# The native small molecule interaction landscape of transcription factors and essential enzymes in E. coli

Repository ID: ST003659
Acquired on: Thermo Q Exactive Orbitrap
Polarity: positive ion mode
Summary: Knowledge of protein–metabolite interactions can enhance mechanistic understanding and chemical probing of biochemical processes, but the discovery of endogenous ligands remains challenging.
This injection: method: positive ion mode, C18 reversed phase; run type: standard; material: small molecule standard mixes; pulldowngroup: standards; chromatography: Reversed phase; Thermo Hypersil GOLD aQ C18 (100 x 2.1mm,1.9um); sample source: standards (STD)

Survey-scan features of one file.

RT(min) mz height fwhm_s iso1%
1.80 226.952 2.6e4 76 -
1.80 271.192 2.3e4 10 -
1.80 238.155 1.7e4 8 -
1.82 292.030 2.2e5 6 -
1.82 280.080 2.1e5 6 -
1.82 263.045 2.0e5 6 -
1.82 258.027 1.8e5 6 -
1.82 277.025 1.8e5 6 -
1.82 268.066 1.7e5 6 -
1.82 182.079 1.7e5 6 -
1.82 175.964 1.4e5 6 -
1.82 220.076 1.4e5 6 -
1.82 372.098 1.4e5 3 -
1.82 176.086 1.3e5 6 -
1.82 390.965 1.1e5 6 -
1.82 377.957 1.1e5 6 -
1.82 273.030 1.1e5 6 -
1.82 259.025 1.1e5 6 -
1.82 360.074 1.1e5 8 -
1.82 234.065 9.7e4 7 -
1.82 264.018 9.2e4 6 -
1.82 249.993 9.0e4 6 -
1.82 323.080 8.2e4 4 -
1.82 359.947 7.6e4 6 -
1.82 276.058 7.5e4 6 -
1.82 320.001 7.2e4 6 -
1.82 204.081 6.8e4 6 -
1.82 209.996 6.8e4 4 -
1.82 347.996 6.7e4 6 -
1.82 224.076 6.5e4 6 -
1.82 312.069 6.1e4 6 -
1.82 190.102 5.9e4 6 -
1.82 215.024 5.8e4 6 -
1.82 277.061 5.6e4 6 -
1.82 280.043 5.5e4 6 -
1.82 301.025 5.5e4 4 -
1.82 298.054 5.2e4 6 -
1.82 283.196 5.1e4 18 -
1.82 367.929 5.0e4 7 -
1.82 262.087 4.9e4 6 -
1.82 282.075 4.7e4 6 -
1.82 270.030 4.5e4 4 -
1.82 324.228 4.3e4 18 -
1.82 251.990 4.2e4 4 -
1.82 166.105 4.0e4 6 -
1.82 330.113 3.9e4 4 -
1.82 246.083 3.7e4 6 -
1.82 280.033 3.4e4 7 -
1.82 364.051 3.4e4 4 -
1.82 232.027 2.9e4 6 -
1.82 208.133 2.7e4 49 -
1.82 219.056 2.7e4 4 -
1.82 399.917 2.4e4 4 -
1.84 216.055 2.1e5 6 -
1.84 369.037 1.8e5 6 27
1.84 287.046 1.5e5 6 -
1.84 367.070 1.5e5 4 -
1.84 155.058 1.4e5 6 -
1.84 367.036 9.8e4 6 -
1.84 243.957 9.6e4 7 -
1.84 361.034 8.9e4 4 -
1.84 323.049 8.7e4 6 -
1.84 317.030 7.8e4 10 -
1.84 160.069 7.1e4 7 -
1.84 407.040 6.1e4 4 -
1.84 201.045 6.1e4 4 -
1.84 202.053 5.3e4 6 -
1.84 332.000 5.0e4 4 -
1.84 285.004 3.8e4 4 -
1.84 255.986 3.1e4 6 -
1.84 245.954 3.0e4 6 -
1.84 253.155 2.8e4 7 -
1.84 263.020 2.5e4 6 -
1.84 223.144 2.5e4 24 -
1.84 270.989 1.8e4 4 -
1.84 316.202 1.8e4 4 -
1.86 338.082 2.1e5 6 -
1.86 199.144 9.0e4 4 -
1.86 362.007 5.5e4 7 -
1.86 321.972 3.9e4 10 -
1.86 284.267 3.4e4 99 -
1.86 252.160 2.8e4 10 -
1.86 355.012 2.7e4 8 -
1.86 233.994 2.2e4 7 -
1.86 484.971 2.1e4 4 -
1.86 394.917 1.7e4 6 -
1.87 237.124 2.1e5 8 -
1.87 271.962 1.9e5 8 -
1.87 243.008 1.8e5 8 -
1.87 286.967 1.7e5 8 -
1.87 253.951 1.6e5 8 -
1.87 263.003 1.5e5 8 -
1.87 226.964 1.5e5 9 -
1.87 333.019 1.5e5 6 -
1.87 361.972 1.4e5 6 -
1.87 371.887 1.3e5 8 -
1.87 210.969 1.2e5 8 -
1.87 254.959 1.2e5 8 -
1.87 155.034 1.1e5 9 -
1.87 460.220 9.3e4 7 -
1.87 276.160 9.2e4 6 -
1.87 307.006 7.8e4 9 -
1.87 292.991 7.7e4 8 -
1.87 275.017 7.6e4 8 -
1.87 272.970 6.7e4 7 -
1.87 199.018 5.2e4 9 -
1.87 362.981 4.5e4 6 -
1.87 309.163 4.4e4 6 -
1.87 224.985 4.0e4 8 -
1.87 252.943 4.0e4 9 -
1.87 372.895 3.8e4 9 -
1.87 181.966 3.7e4 8 -
1.87 238.984 3.4e4 7 -
1.87 257.024 3.2e4 8 -
1.87 236.948 3.2e4 13 -
1.87 342.933 3.1e4 9 -
1.87 242.944 2.9e4 7 -
1.87 256.997 2.7e4 7 -
1.87 273.200 2.7e4 11 -
1.87 208.953 2.6e4 9 -
1.87 285.977 2.6e4 10 -
1.87 180.958 2.2e4 9 -
1.87 385.903 2.1e4 8 -
1.87 303.970 2.1e4 6 -
1.87 359.936 2.1e4 4 -
1.87 227.201 1.9e4 97 -
1.87 217.009 1.8e4 4 -
1.89 258.990 2.2e5 7 -
1.89 257.982 2.1e5 10 -
1.89 244.975 1.2e5 8 -
1.89 271.998 5.2e4 10 -
1.89 212.948 3.9e4 10 -
1.89 306.170 3.4e4 15 -
1.89 374.960 3.1e4 6 -
1.89 453.860 2.5e4 98 -
1.89 268.975 2.3e4 4 -
1.89 246.975 2.0e4 4 -
1.91 242.995 2.5e4 10 -
1.91 248.186 2.1e4 17 -
1.91 273.006 1.9e4 9 -
1.93 215.013 1.9e5 9 -
1.93 233.982 1.4e5 5 -
1.93 202.964 1.3e5 5 -
1.93 230.959 1.3e5 5 -
1.93 239.003 1.2e5 5 -
1.93 309.019 1.1e5 4 -
1.93 320.970 1.1e5 5 -
1.93 355.187 9.5e4 7 20
1.93 244.957 8.2e4 5 -
1.93 296.970 7.3e4 3 -
1.93 262.967 7.1e4 5 -
1.93 247.998 6.7e4 5 -
1.93 337.972 6.5e4 4 -
1.93 207.025 6.3e4 5 -
1.93 233.024 5.9e4 5 -
1.93 275.975 5.7e4 5 -
1.93 264.995 5.6e4 4 -
1.93 219.009 5.2e4 5 -
1.93 319.962 5.1e4 5 -
1.93 214.984 5.1e4 5 -
1.93 281.186 5.0e4 8 -
1.93 191.013 4.6e4 5 -
1.93 281.024 4.2e4 4 -
1.93 330.884 4.1e4 7 -
1.93 243.967 4.1e4 32 -
1.93 186.992 3.9e4 5 -
1.93 261.001 3.9e4 4 -
1.93 283.006 3.6e4 5 -
1.93 290.938 3.4e4 5 -
1.93 347.923 3.2e4 4 -
1.93 168.981 2.6e4 4 -
1.93 271.184 2.6e4 9 -
1.93 304.954 2.1e4 5 -
1.95 215.972 2.0e5 5 -
1.95 214.964 1.9e5 10 -
1.95 229.988 1.7e5 7 -
1.95 441.177 1.5e5 7 22
1.95 187.018 1.3e5 7 -
1.95 221.092 1.1e5 8 28
1.95 338.980 1.1e5 5 -
1.95 228.980 9.8e4 11 -
1.95 308.970 8.6e4 4 -
1.95 350.980 8.4e4 5 -
1.95 198.992 7.1e4 7 -
1.95 274.967 6.3e4 5 -
1.95 255.967 5.3e4 5 -
1.95 233.006 5.1e4 5 -
1.95 339.030 4.8e4 4 -
1.95 251.003 4.7e4 7 -
1.95 349.972 4.6e4 4 -
1.95 332.969 4.3e4 5 -
1.95 168.958 4.2e4 7 -
1.95 321.019 3.5e4 4 -
1.95 342.884 3.2e4 7 -
1.95 224.948 3.1e4 4 -
1.95 360.931 3.1e4 4 -
1.95 200.998 2.9e4 4 -
1.95 170.974 2.8e4 4 -
1.95 184.953 2.6e4 4 -
1.95 324.913 2.6e4 8 -
